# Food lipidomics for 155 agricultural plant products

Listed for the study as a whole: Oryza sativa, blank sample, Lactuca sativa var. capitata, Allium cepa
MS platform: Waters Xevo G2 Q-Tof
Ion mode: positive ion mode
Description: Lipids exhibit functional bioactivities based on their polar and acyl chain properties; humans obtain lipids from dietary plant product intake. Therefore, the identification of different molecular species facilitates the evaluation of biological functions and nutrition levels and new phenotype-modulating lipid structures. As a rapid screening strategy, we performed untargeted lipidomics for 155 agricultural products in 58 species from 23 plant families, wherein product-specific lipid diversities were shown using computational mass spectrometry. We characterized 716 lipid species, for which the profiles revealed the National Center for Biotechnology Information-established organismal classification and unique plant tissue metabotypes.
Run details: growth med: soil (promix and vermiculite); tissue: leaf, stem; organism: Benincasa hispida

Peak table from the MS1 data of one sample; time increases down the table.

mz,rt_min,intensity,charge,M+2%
1103.8562,6.72,4.7e2,-,-
766.6462,6.72,4.6e2,-,-
537.5558,6.72,3.5e2,-,-
756.5552,6.73,1.4e3,-,-
749.6237,6.73,8.4e2,-,-
739.7145,6.73,6.9e2,-,-
765.6687,6.73,5.1e2,-,-
573.4849,6.73,4.3e2,-,-
885.5488,6.73,4.1e2,-,-
593.4712,6.74,9.8e2,-,-
757.5457,6.74,7.3e2,-,-
896.5565,6.74,3.8e2,-,-
857.6621,6.74,3.6e2,-,-
714.5113,6.75,7.7e2,-,-
155.1201,6.75,5.7e2,-,-
870.6029,6.75,5.2e2,-,-
688.4862,6.75,1.1e3,1,-
190.9578,6.75,9.6e2,-,-
1060.8516,6.75,5.5e2,-,-
852.6379,6.75,3.5e2,-,-
427.3809,6.76,5.6e2,-,-
760.5678,6.76,4.9e2,-,-
129.0972,6.76,4.6e2,-,-
930.6338,6.76,3.6e2,-,-
1064.7926,6.76,3.5e2,-,-
171.1487,6.76,6.7e2,-,-
778.5405,6.76,6.4e2,-,-
907.5408,6.76,5.4e2,-,-
689.4767,6.76,4.0e2,-,-
782.6064,6.76,3.8e2,-,-
850.6173,6.77,1.7e3,1,-
169.1301,6.77,1.0e3,-,-
782.5688,6.77,8.2e2,-,-
784.5787,6.77,7.5e2,-,-
139.1225,6.77,4.8e2,-,-
787.5938,6.77,3.9e2,-,-
597.4880,6.77,3.4e2,-,-
535.5082,6.77,1.5e3,-,-
1438.9835,6.77,1.0e3,-,-
1102.8593,6.77,5.3e2,-,-
279.1633,6.77,5.0e2,-,-
872.7015,6.77,1.4e3,1,-
712.4935,6.77,7.5e2,-,-
713.4924,6.77,6.4e2,-,-
536.4277,6.77,6.1e2,-,-
392.2886,6.77,4.8e2,-,-
910.7420,6.77,4.7e2,-,-
738.7014,6.77,4.4e2,-,-
156.1395,6.77,4.0e2,-,-
857.6972,6.77,3.4e2,-,-
450.3516,6.77,3.2e2,-,-
720.6478,6.78,1.1e3,1,-
1060.8343,6.78,5.9e2,-,-
536.5241,6.78,5.0e2,-,-
682.6824,6.78,4.3e2,-,-
749.6269,6.78,1.2e3,-,-
128.1071,6.78,8.5e2,-,-
907.5189,6.78,7.6e2,1,-
183.1464,6.78,5.8e2,-,-
125.1066,6.78,5.5e2,-,-
670.6395,6.78,4.7e2,-,-
851.5961,6.78,4.4e2,-,-
1100.8724,6.78,4.0e2,-,-
921.7437,6.78,3.8e2,-,-
142.1231,6.78,3.6e2,-,-
758.5621,6.79,1.5e3,-,-
750.6260,6.79,1.2e3,-,-
874.5864,6.79,6.1e2,-,-
760.5758,6.79,5.1e2,-,-
711.4897,6.79,4.3e2,-,-
693.4398,6.79,3.2e2,-,-
170.1292,6.79,1.6e3,-,-
722.6400,6.79,3.2e2,-,-
438.4669,6.80,4.8e2,-,-
1469.9330,6.80,4.2e2,-,-
893.6809,6.80,3.9e2,-,-
695.4614,6.80,3.5e2,-,-
1439.9773,6.81,1.5e3,-,-
437.4754,6.81,1.3e3,-,-
858.6971,6.81,9.2e2,-,-
670.6187,6.81,6.9e2,-,-
552.5377,6.81,5.6e2,-,-
758.7107,6.82,1.7e3,1,-
858.6786,6.82,5.8e2,-,-
691.5101,6.82,4.6e2,-,-
595.4609,6.82,4.2e2,-,-
551.4161,6.82,3.3e2,-,-
437.4678,6.83,1.4e3,-,-
593.4698,6.83,8.1e2,-,-
886.7523,6.83,6.3e2,-,-
149.0278,6.83,5.3e2,-,-
862.6912,6.83,3.6e2,-,-
1008.8093,6.84,1.1e3,-,-
1440.9812,6.84,8.4e2,-,-
151.1200,6.84,7.3e2,-,-
730.6804,6.84,7.2e2,1,-
610.6239,6.84,6.4e2,-,-
155.1158,6.84,5.6e2,-,-
740.7029,6.84,4.6e2,-,-
199.1704,6.84,4.5e2,-,-
